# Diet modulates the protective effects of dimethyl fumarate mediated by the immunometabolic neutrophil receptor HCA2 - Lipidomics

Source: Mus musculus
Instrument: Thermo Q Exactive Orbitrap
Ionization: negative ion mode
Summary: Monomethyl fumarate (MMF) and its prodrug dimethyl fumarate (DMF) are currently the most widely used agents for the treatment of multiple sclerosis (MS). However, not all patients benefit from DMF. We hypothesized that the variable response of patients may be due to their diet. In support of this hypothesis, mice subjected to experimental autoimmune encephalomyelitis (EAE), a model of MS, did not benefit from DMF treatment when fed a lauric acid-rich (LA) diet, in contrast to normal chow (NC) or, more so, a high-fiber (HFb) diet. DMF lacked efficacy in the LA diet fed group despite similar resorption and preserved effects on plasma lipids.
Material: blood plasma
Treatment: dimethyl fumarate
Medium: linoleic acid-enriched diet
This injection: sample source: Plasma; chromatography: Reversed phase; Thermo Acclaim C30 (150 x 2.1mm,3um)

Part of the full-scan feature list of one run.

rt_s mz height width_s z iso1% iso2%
1283 931.798 5.2e4 14 1 53 -
1283 787.755 4.8e4 8 1 59 -
1283 438.098 4.6e4 11 - - -
1283 429.151 4.6e4 14 - - -
1283 497.139 4.4e4 14 - - -
1283 686.425 4.0e4 11 - - -
1286 1486.163 4.1e5 14 1 105 57
1286 960.893 1.3e5 27 1 68 -
1286 656.886 7.9e4 14 - - -
1286 1554.151 7.7e4 11 1 105 59
1286 1111.936 5.6e4 27 1 75 20
1286 724.873 5.3e4 11 - - -
1286 510.881 3.8e4 14 - - -
1286 670.902 3.8e4 14 - - -
1292 962.911 9.3e4 16 1 63 21
1292 1006.938 4.6e4 22 1 71 26
1300 976.929 8.9e4 11 1 63 -
1300 1020.955 5.8e4 14 1 70 24
1303 1126.956 7.7e4 22 1 35 -
1303 677.682 5.0e4 55 1 51 -
1303 326.188 4.0e4 227 - - -
1303 705.714 3.9e4 36 1 56 -
1305 588.899 6.9e5 14 1 10 4
1305 656.887 3.9e5 11 1 9 -
1305 1554.228 3.1e5 14 1 116 63
1305 602.914 3.1e5 14 1 11 -
1305 724.874 2.3e5 11 1 11 -
1305 670.903 1.8e5 11 - - -
1305 792.862 1.4e5 11 - - -
1305 510.882 1.3e5 11 - - -
1305 646.858 1.3e5 11 - - -
1305 738.890 1.2e5 11 - - -
1305 990.945 1.1e5 14 1 76 -
1305 714.846 9.0e4 11 - - -
1305 315.042 9.0e4 61 - - -
1305 1034.971 8.5e4 14 1 74 20
1305 806.878 8.1e4 11 - - -
1305 860.850 7.8e4 11 - - -
1305 378.154 7.7e4 11 - - -
1305 384.936 7.7e4 14 - - -
